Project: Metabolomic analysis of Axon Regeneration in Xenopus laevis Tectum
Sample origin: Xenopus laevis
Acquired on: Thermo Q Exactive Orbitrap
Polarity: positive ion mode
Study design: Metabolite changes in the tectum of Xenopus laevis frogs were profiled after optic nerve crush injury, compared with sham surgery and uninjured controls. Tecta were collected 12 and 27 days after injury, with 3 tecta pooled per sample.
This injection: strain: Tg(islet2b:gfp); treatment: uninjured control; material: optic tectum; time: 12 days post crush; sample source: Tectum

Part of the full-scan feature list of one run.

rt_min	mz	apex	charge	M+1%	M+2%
4.34	83.0685	1.2e5	-	-	-
4.36	521.3330	7.7e5	1	25	31
4.36	254.1587	6.6e5	1	12	-
4.36	125.1070	6.1e5	-	-	-
4.36	485.3564	4.9e5	1	33	-
4.36	168.1125	4.6e5	1	11	-
4.36	246.1690	3.0e5	-	-	-
4.36	168.1255	2.4e5	-	-	-
4.36	240.1795	2.1e5	-	-	-
4.36	150.0769	2.0e5	-	-	-
4.36	135.0912	2.0e5	-	-	-
4.36	344.2264	1.8e5	-	-	-
4.36	441.3305	1.6e5	-	-	-
4.36	254.1394	1.5e5	-	-	-
4.36	169.1329	1.4e5	-	-	-
4.36	236.1291	1.4e5	-	-	-
4.36	585.3720	1.4e5	-	-	-
4.36	488.3561	1.3e5	-	-	-
4.36	278.0660	1.3e5	-	-	-
4.36	496.2650	1.3e5	-	-	-
4.36	116.0705	1.3e5	-	-	-
4.36	224.1748	1.3e5	-	-	-
4.36	171.1121	1.2e5	-	-	-
4.36	212.9852	1.1e5	-	-	-
4.36	384.7704	1.1e5	2	39	-
4.36	358.2056	1.0e5	-	-	-
4.36	477.3071	1.0e5	-	-	-
4.37	308.2418	2.9e5	-	-	-
4.39	241.0485	6.9e5	1	10	-
4.39	96.0639	6.0e5	-	-	-
4.39	136.0501	3.4e5	-	-	-
4.39	251.1842	2.7e5	1	18	-
4.39	167.1537	2.7e5	-	-	-
4.39	195.1220	2.6e5	-	-	-
4.39	232.1146	2.3e5	-	-	-
4.39	233.1738	1.6e5	-	-	-
4.39	238.1275	1.3e5	-	-	-
4.39	168.1224	1.3e5	-	-	-
4.39	165.0503	1.1e5	-	-	-
4.39	221.1689	1.1e5	-	-	-
4.41	169.0965	3.8e5	1	12	-
4.41	157.0966	2.4e5	-	-	-
4.41	225.0711	1.5e5	-	-	-
4.41	109.0760	1.4e5	-	-	-
4.41	130.1223	1.3e5	-	-	-
4.41	99.0918	1.2e5	-	-	-
4.43	131.0811	3.6e5	-	-	-
4.43	101.0710	3.4e5	-	-	-
4.43	134.1171	3.1e5	-	-	-
4.43	222.0541	2.7e5	-	-	-
4.43	114.0912	1.1e5	-	-	-
4.43	82.0421	1.1e5	-	-	-
4.44	222.1691	6.1e5	-	-	-
4.44	196.0032	5.8e5	-	-	-
4.44	95.0242	5.5e5	-	-	-
4.44	208.1172	5.2e5	-	-	-
4.44	250.2002	4.1e5	1	14	-
4.44	181.0277	3.0e5	-	-	-
4.44	178.1067	2.5e5	-	-	-
4.44	206.1017	2.4e5	-	-	-
4.44	268.2107	2.4e5	-	-	-
4.44	160.0962	2.2e5	-	-	-
4.44	182.1897	1.9e5	-	-	-
4.44	156.1377	1.5e5	-	-	-
4.44	176.0911	1.5e5	-	-	-
4.44	296.2419	1.3e5	-	-	-
4.44	193.1329	1.2e5	-	-	-
4.44	240.1431	1.0e5	-	-	-
4.46	90.0916	6.9e5	1	7	-
4.46	134.0808	4.5e5	-	-	-
4.46	114.1276	1.7e5	-	-	-
4.46	352.1809	1.5e5	-	-	-
4.46	196.1437	1.3e5	-	-	-
4.48	79.9901	6.0e5	-	-	-
4.48	115.1228	2.0e5	-	-	-
4.50	136.1116	2.2e5	-	-	-
4.51	116.1068	1.0e6	-	-	-
4.51	83.0564	1.7e5	-	-	-
4.53	237.0295	1.8e5	-	-	-
4.57	100.0394	2.4e5	-	-	-
4.57	124.0754	2.0e5	-	-	-
4.57	168.1224	1.5e5	-	-	-
4.57	200.0223	1.4e5	-	-	-
4.57	302.1949	1.3e5	-	-	-
4.58	105.1040	1.1e6	-	-	-
4.58	323.2236	5.6e5	-	-	-
4.58	120.0806	2.9e5	-	-	-
4.58	207.1120	2.1e5	-	-	-
4.58	273.1660	1.8e5	-	-	-
4.58	148.1133	1.6e5	-	-	-
4.58	284.2055	1.0e5	-	-	-
4.60	84.0811	2.0e5	-	-	-
4.60	83.0682	1.3e5	-	-	-
4.60	420.3301	1.2e5	-	-	-
4.64	104.0963	6.5e5	-	-	-
4.64	104.1025	6.3e5	-	-	-
4.64	104.1177	5.0e5	-	-	-
4.64	148.1134	2.6e5	-	-	-
4.64	83.0529	1.6e5	-	-	-
4.64	148.1327	1.3e5	-	-	-
4.64	103.5143	1.0e5	-	-	-
4.65	83.0573	2.4e5	-	-	-
4.69	212.1484	5.1e5	1	10	-
4.69	82.0484	4.7e5	-	-	-
4.69	208.1172	4.6e5	-	-	-
4.69	82.0655	1.9e5	-	-	-
4.72	253.2111	4.7e5	-	-	-
4.72	148.1134	2.2e5	-	-	-
4.76	90.0916	8.4e5	-	-	-
4.76	208.1172	3.8e5	-	-	-
4.76	122.0962	3.5e5	-	-	-
4.76	88.0953	1.7e5	-	-	-
4.76	133.0756	1.2e5	-	-	-
4.76	104.0705	1.2e5	-	-	-
4.76	210.1691	1.1e5	-	-	-
4.78	79.9901	5.9e5	-	-	-
4.79	104.1112	4.1e5	-	-	-
4.79	104.1148	3.6e5	-	-	-
4.79	104.0957	3.6e5	-	-	-
4.79	104.0781	2.6e5	-	-	-
4.79	313.1971	1.0e5	-	-	-
4.81	253.2111	5.2e5	-	-	-
4.81	104.7044	1.5e5	-	-	-
4.81	103.5143	1.3e5	-	-	-
4.81	87.7028	1.2e5	-	-	-
4.81	286.3366	1.0e5	-	-	-
4.83	173.1278	3.3e5	-	-	-
4.83	120.1017	2.7e5	-	-	-
4.83	207.1120	1.9e5	-	-	-
4.83	199.0004	1.6e5	-	-	-
4.84	206.1016	1.3e5	-	-	-
4.84	278.0660	1.2e5	-	-	-
4.84	203.9948	1.0e5	-	-	-
4.88	104.0786	6.0e5	-	-	-
4.88	104.7048	1.1e5	-	-	-
4.91	144.9816	6.4e5	-	-	-
4.91	332.3299	4.8e5	1	16	-
4.91	179.1479	4.3e5	-	-	-
4.91	100.0870	4.0e5	-	-	-
4.91	256.2988	3.6e5	1	12	-
4.91	146.9798	3.3e5	-	-	-
4.91	304.2986	3.2e5	1	30	-
4.91	148.1134	3.0e5	-	-	-
4.91	298.3094	2.9e5	1	21	-
4.91	568.3375	2.6e5	-	-	-
4.91	196.2053	2.3e5	-	-	-
4.91	148.1328	2.2e5	-	-	-
4.91	265.1107	2.0e5	-	-	-
4.91	208.2093	1.7e5	-	-	-
4.91	318.2910	1.6e5	-	-	-
4.91	147.1171	1.6e5	-	-	-
4.91	301.2837	1.4e5	-	-	-
4.91	576.4082	1.1e5	-	-	-
4.91	215.1246	1.1e5	-	-	-
4.91	300.3249	1.0e5	-	-	-
4.93	137.1183	4.2e5	-	-	-
4.93	86.0967	3.8e5	-	-	-
4.93	176.1640	3.7e5	1	10	-
4.93	273.1662	3.0e5	-	-	-
4.95	217.1039	1.4e5	-	-	-
4.95	121.9742	1.1e5	-	-	-
4.95	205.1904	1.0e5	-	-	-
5.05	82.0529	5.4e5	-	-	-
5.05	81.9882	2.3e5	-	-	-
5.11	105.1043	1.1e6	-	-	-
5.11	113.1075	9.5e5	1	7	-
5.11	118.1227	9.1e5	-	-	-
5.11	144.9819	8.2e5	-	-	-
5.11	90.9771	4.4e5	-	-	-
5.11	86.0969	4.4e5	-	-	-
5.11	146.9801	4.0e5	-	-	-
5.11	102.0916	3.9e5	1	8	-
5.11	96.9222	3.7e5	-	-	-
5.11	122.9245	3.6e5	-	-	-
5.11	176.1642	3.5e5	-	-	-
5.11	88.0761	3.2e5	-	-	-
5.11	112.8958	2.9e5	-	-	-
5.11	137.1185	2.7e5	1	16	30
5.11	111.0919	2.4e5	-	-	-
5.11	106.9508	2.4e5	-	-	-
5.11	323.2242	2.3e5	-	-	-
5.11	103.1315	2.0e5	-	-	-
5.11	120.1019	1.9e5	-	-	-
5.11	304.2992	1.8e5	1	19	-
5.11	256.2993	1.7e5	-	-	-
5.11	332.3304	1.7e5	1	23	-
5.11	150.0581	1.6e5	-	-	-
5.11	137.0456	1.6e5	-	-	-
5.11	298.3098	1.5e5	-	-	-
5.11	278.0665	1.4e5	-	-	-
5.11	125.1073	1.4e5	-	-	-
5.11	195.1224	1.3e5	-	-	-
5.11	196.2057	1.2e5	-	-	-
5.11	98.9192	1.1e5	-	-	-
5.12	207.2063	2.8e5	-	-	-
5.14	81.0451	4.4e5	-	-	-
5.14	87.0919	1.8e5	-	-	-
5.18	121.0161	3.0e5	-	-	-
5.19	166.1070	1.1e6	-	-	-
5.19	106.0864	9.4e5	-	-	-
